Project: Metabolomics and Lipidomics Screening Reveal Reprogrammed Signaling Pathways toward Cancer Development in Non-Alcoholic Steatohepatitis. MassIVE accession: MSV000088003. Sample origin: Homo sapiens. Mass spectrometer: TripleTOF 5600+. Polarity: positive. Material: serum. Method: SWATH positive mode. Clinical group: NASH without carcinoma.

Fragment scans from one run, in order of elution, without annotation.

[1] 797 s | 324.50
Strong [> 25 %]: [85.029, 316.249, 318.278]
Weak [≤ 25 %]: [112.896, 135.080, 163.116, 179.106, 181.104, 199.169, 257.173, 283.175, 291.207, 295.228, 309.229, 311.213, 315.137, 317.255, 320.298]

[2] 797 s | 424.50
Strong [> 25 %]: [327.232, 414.296]
Weak [≤ 25 %]: [149.024, 185.124, 187.140, 207.124, 295.100, 309.223, 328.236, 329.233, 339.191, 341.020, 403.216, 407.185, 415.251, 417.252, 420.320, 421.315]

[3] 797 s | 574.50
Strong [> 25 %]: [112.895, 299.138, 309.243, 343.148, 359.122, 421.239, 464.221, 465.223, 501.108, 511.197, 529.207, 530.213, 552.288, 553.283, 557.287, 559.070, 565.238, 568.245]

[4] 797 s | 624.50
Strong [> 25 %]: [355.068, 397.081, 415.320, 603.181, 610.179, 611.185, 612.185]
Weak [≤ 25 %]: [345.138, 356.072, 414.309, 501.113, 591.327, 603.303, 604.191, 604.271, 607.231, 607.293, 613.378]

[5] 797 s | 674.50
Strong [> 25 %]: [177.114, 299.143, 315.100, 429.092, 429.170, 629.229, 647.229, 657.241, 657.358, 658.265, 661.295, 664.299, 665.245, 665.316, 666.328, 668.393, 669.422, 671.215]

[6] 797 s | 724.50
Strong [> 25 %]: [515.106, 714.210, 715.226, 719.227, 720.228, 721.204, 722.213]
Weak [≤ 25 %]: [177.112, 501.117, 520.208, 575.075, 577.028, 679.390, 701.239, 704.385, 707.413, 714.309, 715.319]

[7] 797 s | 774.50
Strong [> 25 %]: [86.097, 120.082, 129.102, 159.093, 758.236, 758.566, 759.215, 760.182, 760.598, 762.895, 763.119, 763.383, 766.456, 767.453, 769.105, 770.319, 771.385, 772.391]

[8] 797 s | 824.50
Strong [> 25 %]: [86.097, 120.082, 129.105, 159.094, 674.868, 762.902, 763.407, 780.899, 807.498, 807.881, 808.432, 810.062, 810.680, 812.420, 813.423, 817.976, 819.985, 821.761]

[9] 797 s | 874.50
Strong [> 25 %]: [86.098, 120.081, 129.103, 159.092, 327.230, 366.138, 442.230, 463.159, 763.417, 851.451, 853.116, 855.509, 856.795, 857.648, 858.694, 867.056, 867.447, 871.455]

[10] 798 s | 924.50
Strong [> 25 %]: [120.081, 129.103, 204.088, 274.092, 366.139, 501.111, 657.234, 907.764, 908.064, 908.189, 908.727, 909.352, 909.493, 910.056, 910.536, 910.782, 912.159, 914.703]

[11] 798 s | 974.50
Strong [> 25 %]: [204.088, 366.140, 416.217, 657.233, 942.008, 953.079, 953.915, 956.495, 963.265, 967.999, 969.225, 970.607, 971.662, 971.861, 972.010, 972.113, 972.185, 974.498]

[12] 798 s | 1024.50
Strong [> 25 %]: [204.087, 274.092, 366.138, 657.228, 1003.819, 1005.121, 1005.292, 1005.426, 1006.224, 1006.620, 1006.736, 1007.875, 1008.170, 1008.416, 1009.664, 1013.303, 1014.511, 1021.896]

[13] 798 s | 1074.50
Strong [> 25 %]: [138.054, 168.064, 204.085, 366.136, 657.230, 658.244, 1050.890, 1051.247, 1051.882, 1052.890, 1055.439, 1056.349, 1059.334, 1059.667, 1061.014, 1062.026, 1062.994, 1063.505]

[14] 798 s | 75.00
Strong [> 25 %]: [59.050]
Weak [≤ 25 %]: [51.021, 53.001, 53.041, 56.052, 57.032, 58.032, 60.055, 60.081, 61.035, 65.040, 66.042, 67.056, 69.046, 70.065]

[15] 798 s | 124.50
Strong [> 25 %]: [58.064, 59.048, 65.038, 73.065, 77.037, 95.047, 118.084, 121.027]
Weak [≤ 25 %]: [55.014, 59.072, 61.031, 72.079, 78.036, 109.062, 117.067, 119.084, 120.085, 122.096]

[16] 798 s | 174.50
Strong [> 25 %]: [77.038, 95.050, 121.030, 139.041]
Weak [≤ 25 %]: [81.070, 93.060, 105.071, 107.086, 120.081, 130.074, 133.066, 135.045, 135.113, 149.022, 158.093, 159.089, 162.116, 163.112]

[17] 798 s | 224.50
Strong [> 25 %]: [55.055, 67.054, 81.070, 95.086, 109.100, 119.085, 133.102, 149.024, 165.056, 175.147, 193.159, 205.158, 211.171, 220.182]
Weak [≤ 25 %]: [83.086, 93.069, 159.067, 219.172]

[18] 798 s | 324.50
Strong [> 25 %]: [85.028, 179.106, 295.225, 316.245, 317.255, 318.281]
Weak [≤ 25 %]: [133.084, 245.159, 257.175, 301.155, 309.219, 310.229, 313.150, 314.149, 315.140, 317.117, 320.294, 321.128]

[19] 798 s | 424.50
Strong [> 25 %]: [327.233, 328.240]
Weak [≤ 25 %]: [145.103, 149.023, 159.117, 221.090, 231.139, 309.226, 354.248, 371.264, 405.213, 406.265, 407.182, 409.187, 413.306, 414.297, 415.247, 420.203]

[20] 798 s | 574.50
Strong [> 25 %]: [359.124, 464.217, 465.222, 501.103, 511.199, 529.209, 553.270, 555.292, 559.073, 561.250, 565.227, 566.240, 568.248, 569.276, 571.299]
Weak [≤ 25 %]: [547.212, 550.298, 563.230]

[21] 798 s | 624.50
Strong [> 25 %]: [355.067, 397.078, 415.317, 433.330, 603.184, 610.175, 611.178, 612.182]
Weak [≤ 25 %]: [221.084, 357.065, 381.277, 398.080, 604.179, 604.360, 613.339, 615.252, 617.469, 621.369]

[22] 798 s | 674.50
Strong [> 25 %]: [464.283, 529.208, 629.216, 648.255, 655.305, 657.230, 658.412, 659.283, 661.298, 663.290, 664.322, 665.246, 665.329, 666.337, 667.343, 668.402, 669.393, 671.314]

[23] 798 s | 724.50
Strong [> 25 %]: [311.019, 501.111, 515.111, 701.335, 702.324, 703.226, 704.202, 705.282, 706.945, 707.437, 714.201, 716.345, 719.237, 719.338, 720.249, 721.224, 721.363, 722.234]

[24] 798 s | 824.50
Strong [> 25 %]: [86.095, 120.080, 129.101, 159.091, 501.110, 740.383, 762.900, 763.408, 764.390, 801.435, 805.493, 806.266, 806.433, 807.884, 811.423, 812.407, 816.752, 817.440]

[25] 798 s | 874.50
Strong [> 25 %]: [86.098, 120.082, 129.102, 159.093, 366.140, 442.233, 851.445, 852.576, 853.051, 854.385, 854.902, 856.118, 860.219, 864.000, 865.451, 868.440, 869.048, 869.602]

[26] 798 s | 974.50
Strong [> 25 %]: [138.056, 204.089, 366.139, 416.221, 657.235, 945.200, 953.785, 954.727, 956.818, 960.775, 963.280, 968.498, 969.227, 969.909, 970.524, 970.666, 972.038, 972.163]

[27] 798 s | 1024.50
Strong [> 25 %]: [138.054, 204.088, 366.140, 657.231, 1005.283, 1005.590, 1006.613, 1006.816, 1007.550, 1008.023, 1008.213, 1009.667, 1009.850, 1011.015, 1011.156, 1012.126, 1012.636, 1017.028]

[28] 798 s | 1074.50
Strong [> 25 %]: [204.088, 366.143, 657.245, 658.251, 1046.564, 1050.331, 1051.925, 1053.673, 1058.027, 1059.793, 1060.067, 1062.810, 1064.361, 1067.322, 1068.585, 1069.145, 1071.920, 1072.334]

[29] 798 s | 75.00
Strong [> 25 %]: [59.049]
Weak [≤ 25 %]: [50.016, 51.022, 53.000, 53.037, 56.047, 57.029, 58.064, 60.044, 60.081, 61.027, 61.040, 63.028, 65.039, 69.044, 70.065, 72.042, 72.075]

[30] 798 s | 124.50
Strong [> 25 %]: [58.064, 59.048, 59.071, 65.038, 77.038, 95.048, 118.086, 121.029]
Weak [≤ 25 %]: [70.062, 72.080, 79.053, 89.058, 91.053, 103.052, 109.011, 119.088, 122.038, 122.097]

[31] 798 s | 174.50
Strong [> 25 %]: [95.050, 121.031, 139.041, 149.025]
Weak [≤ 25 %]: [77.039, 105.071, 133.066, 135.045, 135.116, 140.043, 153.071, 155.093, 158.156, 161.091, 163.040, 163.121, 170.099, 171.148]

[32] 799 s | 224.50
Strong [> 25 %]: [55.055, 67.055, 69.071, 81.071, 83.086, 95.086, 109.102, 133.101, 145.104, 149.024, 159.067, 175.150, 181.085, 193.158, 205.159, 211.170, 220.184]
Weak [≤ 25 %]: [147.117]

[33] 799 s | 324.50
Strong [> 25 %]: [85.029, 179.109, 291.213, 295.221, 309.225, 315.131, 316.246, 317.246, 318.281]
Weak [≤ 25 %]: [112.895, 145.100, 159.118, 257.173, 259.174, 271.179, 277.212, 311.177, 316.142]

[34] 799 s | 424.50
Strong [> 25 %]: [327.234]
Weak [≤ 25 %]: [112.896, 159.116, 189.083, 207.035, 210.136, 221.083, 246.115, 295.108, 295.146, 309.230, 315.245, 328.238, 353.251, 389.274, 400.264, 405.225, 415.318]

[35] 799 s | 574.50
Strong [> 25 %]: [341.115, 359.122, 464.221, 465.234, 511.201, 529.209, 547.224, 565.223, 566.231, 569.268]
Weak [≤ 25 %]: [112.893, 207.112, 357.275, 501.110, 530.221, 555.290, 559.294, 561.249]

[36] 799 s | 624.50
Strong [> 25 %]: [355.071, 397.081, 398.084, 399.087, 414.293, 415.317, 433.330, 603.185, 610.180, 611.188, 612.184]
Weak [≤ 25 %]: [221.083, 356.072, 451.339, 501.123, 604.193, 613.178, 619.331]

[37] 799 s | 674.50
Strong [> 25 %]: [657.240, 658.249, 661.307, 665.328, 666.337, 668.399]
Weak [≤ 25 %]: [366.141, 429.090, 651.301, 653.321, 655.242, 659.261, 660.305, 662.299, 663.312, 667.336, 669.403, 671.345]

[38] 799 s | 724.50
Strong [> 25 %]: [501.122, 515.111, 701.221, 703.205, 705.235, 714.213, 714.332, 719.236, 720.234, 721.217, 722.207]
Weak [≤ 25 %]: [701.366, 704.378, 705.333, 707.466, 708.928, 711.377, 713.312]

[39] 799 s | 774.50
Strong [> 25 %]: [86.095, 120.080, 129.102, 159.092, 561.379, 726.158, 744.956, 752.307, 754.373, 755.415, 761.234, 762.110, 762.908, 763.402, 764.418, 767.420, 768.422, 769.418]

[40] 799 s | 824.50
Strong [> 25 %]: [86.096, 120.080, 129.101, 159.091, 501.123, 763.406, 772.924, 800.728, 805.479, 805.631, 809.343, 811.404, 811.731, 815.484, 817.443, 819.431, 820.447, 822.107]

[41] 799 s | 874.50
Strong [> 25 %]: [86.097, 120.081, 129.102, 159.092, 327.229, 366.137, 442.229, 850.703, 853.174, 854.308, 854.434, 854.771, 855.429, 855.663, 856.778, 857.378, 857.757, 874.504]

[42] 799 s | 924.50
Strong [> 25 %]: [86.097, 120.081, 204.090, 366.140, 501.115, 657.240, 906.704, 907.489, 907.994, 908.151, 909.391, 909.483, 910.643, 910.819, 912.508, 913.468, 914.643, 921.755]

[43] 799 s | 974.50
Strong [> 25 %]: [120.081, 204.088, 366.143, 416.214, 657.232, 955.067, 958.497, 959.161, 963.261, 965.485, 967.801, 970.594, 971.406, 971.921, 972.023, 972.157, 972.566, 972.876]

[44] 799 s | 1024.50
Strong [> 25 %]: [204.087, 366.139, 657.235, 1002.495, 1003.827, 1004.731, 1005.182, 1005.333, 1005.930, 1006.235, 1006.618, 1006.793, 1008.106, 1008.272, 1008.943, 1010.485, 1014.123, 1018.482]

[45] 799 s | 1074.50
Strong [> 25 %]: [204.086, 274.093, 366.140, 657.238, 1050.685, 1051.553, 1054.174, 1057.296, 1058.225, 1059.081, 1059.716, 1059.867, 1060.351, 1061.209, 1063.542, 1064.433, 1066.519, 1072.644]

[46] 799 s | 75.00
Strong [> 25 %]: [59.049]
Weak [≤ 25 %]: [50.017, 51.023, 53.002, 53.038, 55.052, 60.052, 60.081, 61.032, 62.014, 69.044, 70.065, 72.045, 72.081]

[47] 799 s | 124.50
Strong [> 25 %]: [58.067, 59.049, 65.039, 77.039, 118.088, 121.030]
Weak [≤ 25 %]: [73.063, 91.055, 95.047, 100.080, 107.072, 108.084, 109.012, 109.060, 109.098, 111.013, 119.088, 122.097]

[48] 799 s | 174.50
Strong [> 25 %]: [77.038, 95.049, 121.030, 139.040, 149.026]
Weak [≤ 25 %]: [91.056, 112.898, 132.087, 133.066, 135.048, 135.091, 137.096, 140.044, 162.118, 163.040, 165.117, 170.099, 171.147]

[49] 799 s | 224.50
Strong [> 25 %]: [55.054, 67.054, 81.069, 95.084, 109.099, 133.097, 149.022, 159.064, 175.147, 193.157, 205.156, 211.170]
Weak [≤ 25 %]: [69.068, 91.054, 119.086, 135.118, 147.117, 219.174]

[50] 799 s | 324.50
Strong [> 25 %]: [179.107, 295.230, 309.228, 316.251, 317.254, 318.283]
Weak [≤ 25 %]: [85.030, 119.086, 135.079, 145.100, 159.116, 185.128, 199.169, 253.096, 269.173, 315.138, 320.292, 322.141]

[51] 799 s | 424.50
Strong [> 25 %]: [327.233]
Weak [≤ 25 %]: [133.097, 149.023, 159.116, 207.033, 295.149, 296.106, 309.221, 328.235, 329.240, 339.206, 357.210, 385.147, 409.190, 409.336, 413.237, 414.296, 417.172]

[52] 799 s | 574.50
Strong [> 25 %]: [341.114, 359.128, 381.103, 464.222, 465.228, 501.113, 511.204, 529.211, 565.232, 566.241, 567.249, 569.252]
Weak [≤ 25 %]: [346.186, 360.131, 530.217, 568.260, 570.282, 571.288]

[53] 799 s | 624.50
Strong [> 25 %]: [355.070, 397.083, 415.321, 603.185, 610.187, 611.187, 612.180]
Weak [≤ 25 %]: [221.085, 397.315, 398.086, 399.093, 416.322, 433.338, 451.340, 604.192, 613.185, 613.334, 617.454]

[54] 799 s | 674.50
Strong [> 25 %]: [657.238, 665.330, 666.331]
Weak [≤ 25 %]: [299.141, 366.140, 629.220, 651.293, 653.242, 658.253, 658.409, 659.258, 661.302, 667.343, 668.331, 668.404, 669.409, 670.401, 672.253]

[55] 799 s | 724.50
Strong [> 25 %]: [501.103, 515.117, 529.298, 701.370, 703.283, 704.302, 705.273, 705.368, 710.411, 711.361, 714.205, 715.363, 717.319, 718.405, 719.203, 719.247, 721.219, 722.215]

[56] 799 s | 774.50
Strong [> 25 %]: [86.095, 120.080, 129.101, 159.090, 503.096, 753.443, 753.962, 754.428, 756.385, 757.719, 758.214, 759.227, 759.343, 759.600, 761.404, 763.239, 768.409, 769.426]

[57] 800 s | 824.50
Strong [> 25 %]: [86.095, 120.080, 129.102, 159.090, 762.903, 763.414, 799.186, 801.816, 804.458, 805.308, 805.583, 806.471, 807.476, 807.685, 808.431, 810.424, 816.883, 820.435]

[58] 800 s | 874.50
Strong [> 25 %]: [86.096, 120.082, 129.104, 159.094, 366.146, 416.216, 851.706, 851.844, 853.172, 853.491, 854.267, 854.458, 855.534, 856.804, 859.448, 863.980, 868.548, 871.465]

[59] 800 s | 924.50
Strong [> 25 %]: [120.080, 204.088, 366.142, 501.109, 657.236, 906.687, 907.135, 908.841, 909.319, 909.452, 910.027, 910.459, 910.671, 911.042, 911.627, 914.164, 922.973, 924.500]

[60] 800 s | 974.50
Strong [> 25 %]: [204.088, 274.092, 366.142, 416.215, 657.234, 945.750, 959.157, 960.874, 963.258, 964.277, 968.374, 968.879, 970.605, 970.735, 971.432, 971.967, 972.109, 972.306]

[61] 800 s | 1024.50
Strong [> 25 %]: [204.086, 366.138, 657.234, 1003.909, 1005.198, 1006.212, 1006.635, 1006.704, 1006.798, 1008.150, 1009.562, 1016.069]
Weak [≤ 25 %]: [1004.733, 1005.417, 1007.035, 1008.265, 1010.967, 1012.489]

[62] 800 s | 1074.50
Strong [> 25 %]: [204.088, 366.142, 657.235, 1044.938, 1050.931, 1053.271, 1054.134, 1059.164, 1059.676, 1059.930, 1060.182, 1060.517, 1061.212, 1061.424, 1061.612, 1063.272, 1067.303, 1068.365]

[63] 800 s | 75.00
Strong [> 25 %]: [59.050]
Weak [≤ 25 %]: [51.024, 53.003, 53.039, 60.052, 60.081, 61.041, 67.990, 69.047, 72.082]

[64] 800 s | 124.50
Strong [> 25 %]: [58.066, 59.049, 65.038, 73.065, 77.040, 91.057, 109.016, 115.055, 118.086, 121.030]
Weak [≤ 25 %]: [53.039, 55.054, 59.074, 70.065, 72.079, 81.068, 93.034, 93.061]

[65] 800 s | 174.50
Strong [> 25 %]: [95.048, 121.026, 139.041, 149.023]
Weak [≤ 25 %]: [65.036, 77.038, 84.960, 93.066, 135.045, 145.095, 159.103, 161.092, 162.110, 163.039, 165.063, 170.102, 171.073, 171.140]

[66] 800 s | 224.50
Strong [> 25 %]: [55.054, 67.053, 69.069, 81.069, 95.084, 109.101, 119.083, 133.100, 149.023, 159.064, 175.146, 176.152, 193.159, 205.157, 211.169]
Weak [≤ 25 %]: [194.162, 217.103, 219.170]

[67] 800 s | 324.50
Strong [> 25 %]: [179.109, 295.231, 309.224, 315.132, 316.249, 318.280]
Weak [≤ 25 %]: [85.029, 131.089, 133.097, 147.117, 159.118, 201.109, 257.183, 291.219, 306.166, 313.261, 317.256, 320.288]

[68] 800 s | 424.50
Strong [> 25 %]: [327.230]
Weak [≤ 25 %]: [149.023, 185.118, 207.032, 221.087, 295.130, 309.219, 328.236, 329.234, 401.155, 405.208, 409.186, 411.188, 413.274, 414.294, 415.316, 416.228, 417.338]

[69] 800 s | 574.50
Strong [> 25 %]: [359.125, 464.222, 465.224, 511.202, 529.208, 565.226, 566.236]
Weak [≤ 25 %]: [341.115, 381.109, 466.233, 501.118, 512.205, 530.214, 548.215, 559.291, 561.269, 563.294, 568.240]

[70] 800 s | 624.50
Strong [> 25 %]: [355.071, 397.081, 415.322, 603.187, 604.193, 607.275, 610.185]
Weak [≤ 25 %]: [397.312, 398.086, 416.328, 433.334, 451.346, 605.190, 605.283, 609.299, 611.188, 612.189, 613.185]

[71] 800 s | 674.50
Strong [> 25 %]: [665.330, 666.326]
Weak [≤ 25 %]: [464.282, 489.287, 501.112, 651.350, 652.344, 652.393, 657.232, 658.418, 661.302, 663.311, 665.230, 667.330, 668.346, 668.396, 669.193, 671.320]

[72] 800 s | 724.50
Strong [> 25 %]: [311.019, 501.113, 575.046, 701.379, 702.311, 703.296, 705.320, 706.099, 706.384, 711.352, 715.216, 715.354, 717.239, 718.397, 719.227, 720.224, 721.202, 722.212]

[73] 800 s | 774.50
Strong [> 25 %]: [86.097, 120.081, 129.103, 159.091, 184.072, 684.358, 719.914, 754.382, 758.229, 758.573, 759.588, 761.030, 762.904, 763.149, 763.423, 764.906, 768.445, 772.427]

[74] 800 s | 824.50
Strong [> 25 %]: [86.097, 120.082, 129.103, 136.076, 159.093, 416.219, 762.896, 763.422, 803.313, 804.462, 806.373, 807.418, 808.979, 809.421, 809.533, 812.428, 814.713, 815.443]
